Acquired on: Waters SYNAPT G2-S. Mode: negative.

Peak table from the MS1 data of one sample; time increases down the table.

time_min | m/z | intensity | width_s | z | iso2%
8.42 | 150.983 | 2.5e2 | 96 | - | -
8.42 | 381.047 | 2.4e2 | 66 | - | -
8.42 | 251.000 | 2.2e2 | 171 | - | -
8.42 | 488.124 | 2.0e2 | 17 | - | -
8.42 | 612.080 | 1.9e2 | 18 | - | -
8.42 | 765.282 | 1.9e2 | 29 | - | -
8.42 | 293.101 | 1.6e2 | 18 | - | -
8.42 | 255.063 | 1.5e2 | 23 | - | -
8.42 | 569.084 | 1.4e2 | 29 | - | -
8.47 | 1175.330 | 3.7e2 | 49 | 1 | -
8.47 | 805.322 | 2.8e2 | 29 | - | -
8.47 | 171.038 | 2.6e2 | 84 | - | -
8.47 | 274.986 | 2.4e2 | 87 | - | -
8.47 | 693.272 | 2.3e2 | 61 | - | -
8.47 | 304.798 | 2.2e2 | 38 | - | -
8.47 | 295.066 | 2.2e2 | 192 | - | -
8.47 | 1031.184 | 2.0e2 | 21 | - | -
8.47 | 151.977 | 1.9e2 | 55 | - | -
8.47 | 171.918 | 1.9e2 | 47 | - | -
8.47 | 260.939 | 1.8e2 | 29 | - | -
8.47 | 160.915 | 1.8e2 | 18 | - | -
8.47 | 299.037 | 1.8e2 | 29 | - | -
8.47 | 321.052 | 1.7e2 | 35 | - | -
8.52 | 582.310 | 3.2e2 | 70 | - | -
8.52 | 692.277 | 2.2e2 | 29 | - | -
8.52 | 295.045 | 2.0e2 | 107 | - | -
8.52 | 572.216 | 1.6e2 | 15 | - | -
8.57 | 709.299 | 5.1e2 | 34 | - | -
8.57 | 613.169 | 3.4e2 | 23 | - | -
8.57 | 365.097 | 2.1e2 | 93 | - | -
8.57 | 237.021 | 2.1e2 | 29 | - | -
8.57 | 198.950 | 2.0e2 | 76 | - | -
8.57 | 655.178 | 1.9e2 | 52 | - | -
8.57 | 341.015 | 1.8e2 | 35 | - | -
8.57 | 338.081 | 1.7e2 | 50 | - | -
8.63 | 571.286 | 2.9e2 | 20 | - | -
8.63 | 128.879 | 2.7e2 | 32 | - | -
8.63 | 296.907 | 2.5e2 | 58 | - | -
8.63 | 251.070 | 2.2e2 | 29 | - | -
8.63 | 249.022 | 1.9e2 | 26 | - | -
8.63 | 354.086 | 1.8e2 | 21 | - | -
8.68 | 381.230 | 2.9e2 | 29 | - | -
8.68 | 279.021 | 2.0e2 | 35 | - | -
8.68 | 250.922 | 1.7e2 | 20 | - | -
8.75 | 92.999 | 2.8e2 | 26 | - | -
8.75 | 571.133 | 2.5e2 | 35 | - | -
8.75 | 299.074 | 2.3e2 | 139 | - | -
8.75 | 616.120 | 2.2e2 | 73 | - | -
8.75 | 310.813 | 1.5e2 | 20 | - | -
8.80 | 950.315 | 5.9e2 | 38 | - | -
8.80 | 821.257 | 5.5e2 | 17 | 1 | -
8.80 | 856.216 | 5.4e2 | 17 | 1 | -
8.80 | 940.196 | 5.2e2 | 14 | - | -
8.80 | 848.281 | 5.1e2 | 17 | - | -
8.80 | 801.309 | 3.5e2 | 20 | - | -
8.80 | 488.128 | 3.3e2 | 12 | - | -
8.80 | 544.107 | 3.2e2 | 139 | - | -
8.80 | 612.161 | 2.4e2 | 40 | - | -
8.80 | 223.049 | 2.0e2 | 47 | - | -
8.80 | 441.039 | 1.6e2 | 29 | - | -
8.80 | 301.052 | 1.5e2 | 23 | - | -
8.86 | 806.321 | 3.5e2 | 61 | - | -
8.86 | 628.311 | 3.4e2 | 18 | - | -
8.86 | 251.034 | 2.3e2 | 32 | - | -
8.86 | 212.899 | 2.3e2 | 187 | - | -
8.86 | 479.193 | 2.1e2 | 78 | - | -
8.86 | 569.122 | 1.9e2 | 23 | - | -
8.86 | 565.108 | 1.9e2 | 93 | - | -
8.86 | 287.041 | 1.9e2 | 38 | - | -
8.86 | 968.300 | 1.7e2 | 52 | - | -
8.91 | 180.922 | 3.4e2 | 130 | - | -
8.91 | 365.062 | 2.5e2 | 99 | - | -
8.96 | 599.279 | 3.4e2 | 44 | - | -
8.96 | 697.222 | 3.0e2 | 81 | - | -
8.96 | 180.942 | 2.4e2 | 128 | - | -
8.96 | 411.191 | 1.5e2 | 44 | - | -
9.01 | 741.214 | 4.5e2 | 110 | - | -
9.01 | 792.194 | 3.9e2 | 58 | - | -
9.01 | 250.925 | 3.0e2 | 73 | - | -
9.01 | 818.205 | 2.7e2 | 49 | - | -
9.01 | 425.097 | 2.6e2 | 283 | - | -
9.01 | 1018.275 | 2.6e2 | 26 | - | -
9.01 | 391.105 | 2.3e2 | 61 | - | -
9.01 | 330.997 | 2.2e2 | 154 | - | -
9.01 | 207.947 | 2.2e2 | 37 | - | -
9.01 | 485.096 | 2.1e2 | 50 | - | -
9.01 | 237.982 | 2.1e2 | 61 | - | -
9.01 | 654.254 | 2.0e2 | 40 | - | -
9.01 | 641.136 | 1.7e2 | 18 | - | -
9.06 | 906.210 | 3.6e2 | 12 | - | -
9.06 | 287.115 | 2.9e2 | 64 | - | -
9.06 | 943.291 | 2.5e2 | 53 | - | -
9.06 | 290.031 | 2.0e2 | 32 | - | -
9.06 | 565.108 | 1.9e2 | 93 | - | -
9.06 | 209.962 | 1.8e2 | 78 | - | -
9.06 | 194.956 | 1.8e2 | 26 | - | -
9.11 | 931.201 | 4.8e2 | 17 | - | -
9.11 | 691.278 | 3.3e2 | 61 | 1 | -
9.11 | 683.166 | 2.6e2 | 203 | 1 | -
9.11 | 789.314 | 2.4e2 | 23 | - | -
9.11 | 653.219 | 2.1e2 | 40 | - | -
9.11 | 252.987 | 2.0e2 | 23 | - | -
9.11 | 425.203 | 1.8e2 | 32 | - | -
9.11 | 437.035 | 1.7e2 | 23 | - | -
9.16 | 853.321 | 2.8e2 | 20 | - | -
9.16 | 313.058 | 2.7e2 | 165 | - | -
9.16 | 529.226 | 2.6e2 | 44 | - | -
9.16 | 114.945 | 2.6e2 | 47 | - | -
9.16 | 519.175 | 2.3e2 | 306 | - | -
9.16 | 348.822 | 2.2e2 | 26 | - | -
9.24 | 313.051 | 3.5e2 | 29 | - | -
9.24 | 749.253 | 2.9e2 | 66 | - | -
9.24 | 665.807 | 2.6e2 | 254 | - | -
9.24 | 281.034 | 2.6e2 | 113 | - | -
9.24 | 471.155 | 2.4e2 | 131 | - | -
9.24 | 238.976 | 2.3e2 | 38 | - | -
9.29 | 598.275 | 5.2e2 | 20 | - | -
9.29 | 717.325 | 3.3e2 | 46 | - | -
9.29 | 195.065 | 3.1e2 | 142 | - | -
9.29 | 245.890 | 3.0e2 | 37 | - | -
9.29 | 215.084 | 2.0e2 | 29 | - | -
9.29 | 256.946 | 2.0e2 | 32 | - | -
9.29 | 208.908 | 1.8e2 | 26 | - | -
9.34 | 283.084 | 3.4e2 | 76 | - | -
9.34 | 764.289 | 2.8e2 | 63 | - | -
9.34 | 328.062 | 2.2e2 | 84 | - | -
9.34 | 269.037 | 2.2e2 | 116 | - | -
9.34 | 474.107 | 2.0e2 | 90 | - | -
9.34 | 215.047 | 2.0e2 | 38 | - | -
9.34 | 674.228 | 1.9e2 | 44 | - | -
9.34 | 533.184 | 1.4e2 | 34 | - | -
9.39 | 741.218 | 4.9e2 | 84 | - | -
9.39 | 270.107 | 3.5e2 | 145 | - | -
9.39 | 188.986 | 2.4e2 | 63 | - | -
9.39 | 431.026 | 2.4e2 | 32 | - | -
9.39 | 222.923 | 2.4e2 | 72 | - | -
9.39 | 199.022 | 2.4e2 | 87 | - | -
9.39 | 197.917 | 2.3e2 | 81 | - | -
9.39 | 225.064 | 2.2e2 | 32 | - | -
9.39 | 236.989 | 2.2e2 | 44 | - | -
9.39 | 197.080 | 2.2e2 | 29 | - | -
9.39 | 160.952 | 2.1e2 | 81 | - | -
9.39 | 327.093 | 2.0e2 | 15 | - | -
9.39 | 229.058 | 1.9e2 | 43 | - | -
9.39 | 712.341 | 1.9e2 | 76 | - | -
9.39 | 274.878 | 1.8e2 | 20 | - | -
9.39 | 289.953 | 1.8e2 | 20 | - | -
9.39 | 338.079 | 1.8e2 | 41 | - | -
9.39 | 585.143 | 1.8e2 | 12 | - | -
9.39 | 280.999 | 1.7e2 | 43 | - | -
9.44 | 784.214 | 4.3e2 | 12 | - | -
9.44 | 312.986 | 2.4e2 | 46 | - | -
9.44 | 195.988 | 2.2e2 | 29 | - | -
9.44 | 171.001 | 2.0e2 | 69 | - | -
9.44 | 365.016 | 2.0e2 | 35 | - | -
9.44 | 277.077 | 1.9e2 | 49 | - | -
9.44 | 327.137 | 1.8e2 | 26 | - | -
9.44 | 243.069 | 1.6e2 | 26 | - | -
9.44 | 514.128 | 1.5e2 | 18 | - | -
9.49 | 285.136 | 2.7e2 | 55 | - | -
9.49 | 283.048 | 2.2e2 | 58 | - | -
9.49 | 151.978 | 2.1e2 | 18 | - | -
9.49 | 1017.315 | 1.9e2 | 23 | - | -
9.54 | 810.220 | 4.7e2 | 15 | - | -
9.54 | 180.046 | 3.8e2 | 678 | - | -
9.54 | 353.029 | 2.8e2 | 64 | - | -
9.54 | 323.066 | 2.8e2 | 122 | - | -
9.54 | 256.139 | 2.3e2 | 110 | - | -
9.54 | 400.972 | 2.2e2 | 46 | - | -
9.54 | 727.354 | 2.1e2 | 107 | - | -
9.54 | 254.968 | 2.0e2 | 21 | - | -
9.54 | 693.272 | 1.7e2 | 81 | - | -
9.54 | 492.173 | 1.5e2 | 41 | - | -
9.59 | 805.319 | 3.8e2 | 96 | - | -
9.59 | 1031.186 | 2.7e2 | 46 | - | -
9.59 | 463.134 | 2.6e2 | 131 | - | -
9.59 | 443.135 | 2.2e2 | 21 | - | -
9.59 | 499.175 | 2.2e2 | 151 | - | -
9.59 | 178.969 | 2.1e2 | 84 | - | -
9.59 | 731.165 | 1.8e2 | 21 | - | -
9.59 | 410.008 | 1.8e2 | 49 | - | -
9.59 | 296.908 | 1.6e2 | 35 | - | -
9.59 | 428.992 | 1.5e2 | 29 | - | -
9.64 | 310.058 | 4.2e2 | 457 | - | -
9.64 | 653.257 | 3.6e2 | 41 | - | -
9.64 | 1018.276 | 2.9e2 | 23 | - | -
9.64 | 627.216 | 2.8e2 | 26 | - | -
9.64 | 249.021 | 2.5e2 | 81 | - | -
9.64 | 474.995 | 2.5e2 | 276 | - | -
9.64 | 653.335 | 2.3e2 | 29 | - | -
9.64 | 489.093 | 2.3e2 | 17 | - | -
9.64 | 295.076 | 2.3e2 | 52 | - | -
9.64 | 963.287 | 2.2e2 | 133 | - | -
9.64 | 485.040 | 2.0e2 | 26 | - | -
9.64 | 659.151 | 1.8e2 | 14 | - | -
9.72 | 668.266 | 2.8e2 | 264 | - | -
9.72 | 654.329 | 2.7e2 | 49 | - | -
9.72 | 164.959 | 2.7e2 | 289 | - | -
9.72 | 381.230 | 2.4e2 | 95 | - | -
9.72 | 92.999 | 2.1e2 | 128 | - | -
9.72 | 209.076 | 2.1e2 | 29 | - | -
9.72 | 309.090 | 2.1e2 | 125 | - | -
9.72 | 789.310 | 2.0e2 | 20 | - | -
9.72 | 293.101 | 1.9e2 | 29 | - | -
9.72 | 451.045 | 1.8e2 | 66 | - | -
9.72 | 807.316 | 1.7e2 | 55 | - | -
9.72 | 379.040 | 1.5e2 | 23 | - | -
9.77 | 193.974 | 3.1e2 | 324 | - | -
9.77 | 794.263 | 2.9e2 | 26 | - | -
9.77 | 381.229 | 2.6e2 | 55 | - | -
9.77 | 628.316 | 2.4e2 | 44 | - | -
9.77 | 505.165 | 2.0e2 | 32 | - | -
9.77 | 573.278 | 1.8e2 | 21 | - | -
9.77 | 323.030 | 1.8e2 | 26 | - | -
9.82 | 699.232 | 3.5e2 | 73 | 1 | -
9.82 | 763.288 | 3.1e2 | 241 | - | -
9.82 | 341.013 | 1.9e2 | 29 | - | -
9.82 | 323.046 | 1.8e2 | 23 | - | -
9.87 | 673.227 | 4.0e2 | 119 | - | -
9.87 | 123.993 | 2.0e2 | 70 | - | -
9.87 | 349.994 | 1.7e2 | 26 | - | -
9.87 | 835.170 | 1.6e2 | 26 | - | -
9.92 | 263.066 | 2.4e2 | 90 | - | -
9.92 | 563.291 | 2.0e2 | 32 | - | -
9.92 | 336.102 | 2.0e2 | 38 | - | -
9.92 | 243.105 | 1.9e2 | 44 | - | -
9.92 | 205.932 | 1.6e2 | 12 | - | -
9.92 | 600.292 | 1.6e2 | 29 | - | -
9.97 | 365.062 | 2.8e2 | 165 | - | -
9.97 | 381.049 | 2.8e2 | 122 | - | -
9.97 | 495.255 | 2.5e2 | 40 | - | -
9.97 | 238.975 | 2.4e2 | 55 | - | -
9.97 | 279.021 | 1.8e2 | 29 | - | -
9.97 | 153.915 | 1.8e2 | 29 | - | -
9.97 | 171.001 | 1.6e2 | 35 | - | -
9.97 | 257.080 | 1.4e2 | 32 | - | -
10.02 | 348.822 | 3.4e2 | 64 | - | -
10.02 | 230.899 | 2.9e2 | 261 | - | -
10.02 | 967.307 | 2.9e2 | 29 | - | -
10.02 | 962.290 | 2.4e2 | 32 | - | -
10.02 | 773.196 | 2.3e2 | 46 | - | -
10.02 | 655.174 | 2.2e2 | 26 | - | -
10.02 | 283.048 | 2.2e2 | 58 | - | -
10.02 | 612.082 | 2.1e2 | 99 | - | -
10.02 | 180.983 | 2.0e2 | 35 | - | -
10.02 | 185.966 | 2.0e2 | 67 | - | -
10.02 | 599.152 | 1.5e2 | 29 | - | -
10.07 | 806.321 | 2.7e2 | 46 | - | -
10.07 | 337.042 | 2.6e2 | 197 | - | -
10.07 | 654.340 | 2.2e2 | 29 | - | -
10.07 | 158.832 | 2.0e2 | 26 | - | -
10.07 | 278.038 | 2.0e2 | 29 | - | -
10.07 | 765.287 | 2.0e2 | 20 | - | -
10.07 | 330.997 | 1.9e2 | 69 | - | -
10.07 | 310.811 | 1.9e2 | 44 | - | -
10.07 | 769.264 | 1.8e2 | 18 | - | -
10.07 | 554.052 | 1.8e2 | 113 | - | -
10.07 | 199.939 | 1.8e2 | 41 | - | -
10.07 | 840.250 | 1.7e2 | 104 | - | -
10.07 | 299.036 | 1.7e2 | 58 | - | -
10.07 | 806.110 | 1.7e2 | 49 | - | -
10.07 | 738.279 | 1.4e2 | 29 | - | -
10.07 | 208.907 | 1.3e2 | 17 | - | -
10.12 | 240.956 | 3.1e2 | 542 | - | -
10.12 | 1017.270 | 2.4e2 | 29 | - | -
10.12 | 198.950 | 2.4e2 | 58 | - | -
10.12 | 517.195 | 2.3e2 | 76 | - | -
10.12 | 263.032 | 2.3e2 | 75 | - | -
10.12 | 251.070 | 2.0e2 | 67 | - | -
10.12 | 290.969 | 1.9e2 | 26 | - | -
10.12 | 460.980 | 1.7e2 | 38 | - | -
10.12 | 951.316 | 1.6e2 | 43 | - | -
10.20 | 700.347 | 2.4e2 | 26 | - | -
10.20 | 316.828 | 2.0e2 | 70 | - | -
10.20 | 654.328 | 2.0e2 | 78 | - | -
10.20 | 684.169 | 1.8e2 | 84 | - | -
10.20 | 84.906 | 1.6e2 | 37 | - | -
10.25 | 365.098 | 2.3e2 | 66 | - | -
10.25 | 167.043 | 2.2e2 | 96 | - | -
10.25 | 287.078 | 2.2e2 | 61 | - | -
10.25 | 201.954 | 2.2e2 | 93 | - | -
10.25 | 171.918 | 2.0e2 | 63 | - | -
10.25 | 413.036 | 1.9e2 | 18 | - | -
10.25 | 265.009 | 1.8e2 | 23 | - | -
10.25 | 323.034 | 1.6e2 | 20 | - | -
10.25 | 468.040 | 1.5e2 | 35 | - | -
10.25 | 153.956 | 1.4e2 | 40 | - | -
10.25 | 603.238 | 1.4e2 | 29 | - | -
10.25 | 697.224 | 1.4e2 | 26 | - | -
10.30 | 151.978 | 2.3e2 | 108 | - | -
10.30 | 425.203 | 2.0e2 | 93 | - | -
10.30 | 227.079 | 1.6e2 | 38 | - | -
10.30 | 154.004 | 1.4e2 | 18 | - | -
10.35 | 384.015 | 2.6e2 | 261 | - | -
10.35 | 313.056 | 2.5e2 | 29 | - | -
10.35 | 248.939 | 2.2e2 | 98 | - | -
10.35 | 296.908 | 1.9e2 | 21 | - | -
10.35 | 411.229 | 1.7e2 | 20 | - | -
10.40 | 201.917 | 4.1e2 | 104 | - | -
10.40 | 601.297 | 2.5e2 | 47 | - | -
10.40 | 113.883 | 2.0e2 | 35 | - | -
10.40 | 209.004 | 1.3e2 | 21 | - | -
10.45 | 220.063 | 2.3e2 | 41 | - | -
10.45 | 397.182 | 2.0e2 | 160 | - | -
10.45 | 485.095 | 1.7e2 | 47 | - | -
10.45 | 339.051 | 1.7e2 | 18 | - | -
10.45 | 185.011 | 1.6e2 | 15 | - | -
10.45 | 529.224 | 1.4e2 | 23 | - | -
10.50 | 443.134 | 2.2e2 | 64 | - | -
10.50 | 143.933 | 1.6e2 | 55 | - | -
10.56 | 277.076 | 1.8e2 | 32 | - | -
10.56 | 357.030 | 1.6e2 | 58 | - | -
10.56 | 749.250 | 1.6e2 | 17 | - | -
10.56 | 354.069 | 1.5e2 | 26 | - | -
10.56 | 398.078 | 1.4e2 | 26 | - | -
10.61 | 966.296 | 5.0e2 | 253 | - | -
10.61 | 178.881 | 2.7e2 | 344 | - | -
10.61 | 150.983 | 2.0e2 | 38 | - | -
10.61 | 411.192 | 1.9e2 | 20 | - | -
10.61 | 705.311 | 1.7e2 | 38 | - | -
10.61 | 299.074 | 1.7e2 | 29 | - | -
10.61 | 1065.250 | 1.6e2 | 29 | - | -
10.61 | 265.906 | 1.4e2 | 35 | - | -
10.68 | 692.278 | 2.5e2 | 64 | - | -
10.68 | 213.971 | 2.1e2 | 23 | - | -
10.68 | 222.944 | 2.0e2 | 55 | - | -
10.68 | 290.031 | 1.8e2 | 101 | - | -
10.73 | 247.716 | 5.8e2 | 241 | - | -
10.73 | 267.044 | 3.3e2 | 183 | - | -
10.73 | 135.919 | 2.8e2 | 218 | - | -
10.73 | 701.345 | 2.3e2 | 14 | - | -
10.73 | 323.035 | 1.9e2 | 40 | - | -
10.73 | 251.035 | 1.9e2 | 131 | - | -
10.73 | 237.983 | 1.9e2 | 183 | - | -
10.73 | 229.865 | 1.9e2 | 90 | - | -
10.73 | 693.270 | 1.8e2 | 23 | - | -
10.73 | 208.908 | 1.8e2 | 20 | - | -
10.73 | 585.144 | 1.7e2 | 32 | - | -
10.73 | 789.311 | 1.6e2 | 87 | - | -
10.73 | 721.286 | 1.5e2 | 41 | - | -
10.73 | 260.010 | 1.5e2 | 32 | - | -
10.73 | 225.028 | 1.4e2 | 26 | - | -
10.79 | 836.227 | 3.7e2 | 12 | - | -
10.79 | 412.036 | 3.2e2 | 312 | - | -
10.79 | 696.290 | 3.0e2 | 20 | 1 | -
10.79 | 441.036 | 2.0e2 | 127 | - | -
10.79 | 269.037 | 2.0e2 | 73 | - | -
10.79 | 333.082 | 1.9e2 | 52 | - | -
10.79 | 292.875 | 1.7e2 | 26 | - | -
10.79 | 682.340 | 1.5e2 | 24 | - | -
10.84 | 497.145 | 2.6e2 | 49 | - | -
10.84 | 806.322 | 2.4e2 | 29 | - | -
10.84 | 193.015 | 2.2e2 | 180 | - | -
10.84 | 449.124 | 2.0e2 | 95 | - | -
10.84 | 731.269 | 1.5e2 | 20 | - | -
10.89 | 481.245 | 4.1e2 | 58 | - | -
10.89 | 310.811 | 1.7e2 | 20 | - | -
10.89 | 612.161 | 1.6e2 | 23 | - | -
10.89 | 397.011 | 1.6e2 | 23 | - | -
10.94 | 740.364 | 2.9e2 | 43 | - | -
10.94 | 369.035 | 2.4e2 | 145 | - | -
10.94 | 394.026 | 2.1e2 | 104 | - | -
10.94 | 251.000 | 1.8e2 | 44 | - | -
10.94 | 209.961 | 1.8e2 | 61 | - | -
10.94 | 239.002 | 1.4e2 | 46 | - | -
10.94 | 250.927 | 1.3e2 | 21 | - | -
10.94 | 209.999 | 1.2e2 | 18 | - | -
10.99 | 410.007 | 2.6e2 | 93 | - | -
10.99 | 199.022 | 2.2e2 | 67 | - | -
10.99 | 341.013 | 2.1e2 | 46 | - | -
10.99 | 323.002 | 2.1e2 | 47 | - | -
10.99 | 160.952 | 1.9e2 | 67 | - | -
11.04 | 640.383 | 5.2e2 | 335 | 1 | -
11.04 | 261.975 | 5.1e2 | 43 | - | -
11.04 | 769.334 | 3.8e2 | 14 | - | -
11.04 | 316.827 | 2.8e2 | 26 | - | -
11.04 | 295.044 | 2.2e2 | 99 | - | -
11.04 | 153.915 | 2.0e2 | 29 | - | -
11.04 | 349.109 | 2.0e2 | 55 | - | -
11.04 | 212.830 | 1.8e2 | 52 | - | -
11.04 | 295.076 | 1.6e2 | 55 | - | -
11.09 | 249.713 | 4.3e2 | 154 | - | -
11.09 | 282.145 | 2.7e2 | 151 | - | -
11.09 | 296.908 | 1.9e2 | 20 | - | -
11.09 | 378.774 | 1.8e2 | 70 | - | -
11.17 | 527.117 | 2.0e2 | 35 | - | -
11.17 | 263.032 | 1.7e2 | 29 | - | -
11.17 | 557.125 | 1.5e2 | 26 | - | -
11.22 | 114.945 | 2.9e2 | 212 | - | -
11.22 | 807.319 | 2.4e2 | 70 | - | -
11.22 | 211.054 | 2.1e2 | 44 | - | -
11.22 | 144.996 | 1.9e2 | 26 | - | -
11.22 | 611.330 | 1.9e2 | 64 | - | -
11.22 | 185.012 | 1.6e2 | 18 | - | -
11.27 | 736.204 | 4.5e2 | 26 | - | -
11.27 | 382.034 | 3.6e2 | 312 | - | -
11.27 | 185.967 | 2.7e2 | 197 | - | -
11.27 | 431.025 | 2.4e2 | 108 | - | -
11.27 | 659.152 | 1.9e2 | 67 | - | -
11.27 | 309.089 | 1.9e2 | 18 | - | -
